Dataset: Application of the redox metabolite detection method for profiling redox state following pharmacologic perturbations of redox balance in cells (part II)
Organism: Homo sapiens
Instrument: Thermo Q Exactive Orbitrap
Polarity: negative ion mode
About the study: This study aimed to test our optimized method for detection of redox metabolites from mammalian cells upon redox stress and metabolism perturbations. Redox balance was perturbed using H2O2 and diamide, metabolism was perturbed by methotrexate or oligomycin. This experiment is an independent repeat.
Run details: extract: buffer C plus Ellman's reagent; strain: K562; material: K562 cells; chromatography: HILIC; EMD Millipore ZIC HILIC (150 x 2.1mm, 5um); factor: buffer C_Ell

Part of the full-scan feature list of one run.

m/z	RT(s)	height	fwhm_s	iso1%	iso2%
383.115	471	2.4e5	13	21	-
360.131	471	8.2e4	14	-	-
365.121	471	6.6e4	11	-	-
173.093	472	9.3e5	13	9	-
366.110	472	8.2e5	14	-	-
808.124	472	5.9e5	15	30	11
254.698	472	3.4e5	15	29	-
132.030	472	2.7e5	17	-	-
162.041	472	2.7e5	37	-	-
242.052	472	1.6e5	12	-	-
253.093	472	1.3e5	11	-	-
185.112	472	1.3e5	121	-	-
353.157	472	1.2e5	11	7	-
283.030	472	1.1e5	15	-	-
830.104	472	1.0e5	17	-	-
135.023	472	1.0e5	17	-	-
417.189	472	1.0e5	12	11	-
196.029	472	9.4e4	17	-	-
347.110	472	9.1e4	12	-	-
72.993	472	9.0e4	93	-	-
378.074	472	7.4e4	21	-	-
172.025	472	6.2e4	35	-	-
378.086	472	6.1e4	11	-	-
354.077	472	5.9e4	9	-	-
370.100	473	2.7e5	14	17	-
308.099	473	8.5e4	14	-	-
263.041	473	7.8e4	13	-	-
226.997	474	1.0e6	22	8	30
87.009	474	8.8e5	48	-	-
215.033	474	6.9e5	13	7	35
161.046	474	5.3e5	17	-	-
143.035	474	4.4e5	17	-	-
153.017	474	3.6e5	17	-	-
382.064	474	3.0e5	17	-	-
131.035	474	2.4e5	17	-	-
371.084	474	1.5e5	13	-	-
125.024	474	1.2e5	17	-	-
403.062	474	1.0e5	21	-	-
324.058	474	9.6e4	14	-	-
137.987	474	7.9e4	20	-	-
207.034	474	7.8e4	39	-	-
265.148	474	7.0e4	12	-	-
359.120	474	6.7e4	11	-	-
259.046	474	6.0e4	21	-	-
212.018	474	5.9e4	22	-	-
353.073	475	4.2e5	16	-	-
130.015	476	1.0e6	28	4	-
111.009	476	8.8e5	20	-	-
117.019	476	8.2e5	24	5	-
103.999	476	1.3e5	104	-	-
196.075	476	1.2e5	13	-	-
277.033	476	8.6e4	15	-	-
284.039	476	8.2e4	15	-	-
460.901	476	8.1e4	47	24	-
303.036	476	8.1e4	23	-	-
220.147	476	7.5e4	10	-	-
171.078	476	7.4e4	24	-	-
401.077	476	5.8e4	12	-	-
88.988	476	5.7e4	35	-	-
458.903	477	2.0e5	32	-	-
315.094	478	9.8e5	11	18	4
111.020	478	8.0e5	11	-	-
365.993	478	6.9e5	25	-	-
102.056	478	4.1e5	15	-	-
374.013	478	3.4e5	40	-	-
135.025	478	2.7e5	11	-	-
135.035	478	2.2e5	11	-	-
90.971	478	1.9e5	115	-	-
200.068	478	1.7e5	15	-	-
344.103	478	1.4e5	8	21	-
357.049	478	1.0e5	13	19	-
349.015	478	7.9e4	23	-	-
395.995	478	6.9e4	21	-	-
92.022	478	6.5e4	13	-	-
146.082	478	6.4e4	26	-	-
290.088	479	5.9e5	13	12	-
322.083	479	3.9e5	13	-	-
345.068	479	3.7e5	11	13	-
103.004	480	9.0e5	7	-	-
164.039	480	4.9e5	13	-	-
243.062	480	1.2e5	16	-	-
326.074	480	9.4e4	9	27	-
134.047	480	7.1e4	17	-	-
348.056	480	5.8e4	8	-	-
133.014	483	1.5e5	37	-	-
343.089	483	1.2e5	14	-	-
293.050	483	1.1e5	11	-	-
173.082	483	1.1e5	13	-	-
366.997	483	1.1e5	24	-	-
325.041	483	9.5e4	13	-	-
283.022	483	7.6e4	20	-	-
623.727	483	7.3e4	17	-	-
96.978	483	7.2e4	72	-	-
154.015	483	6.0e4	102	-	-
131.024	483	5.7e4	11	-	-
245.114	485	2.2e5	12	13	-
303.059	485	2.0e5	11	15	-
380.047	485	7.1e4	11	-	-
363.020	485	6.2e4	9	-	-
319.030	485	5.8e4	9	-	-
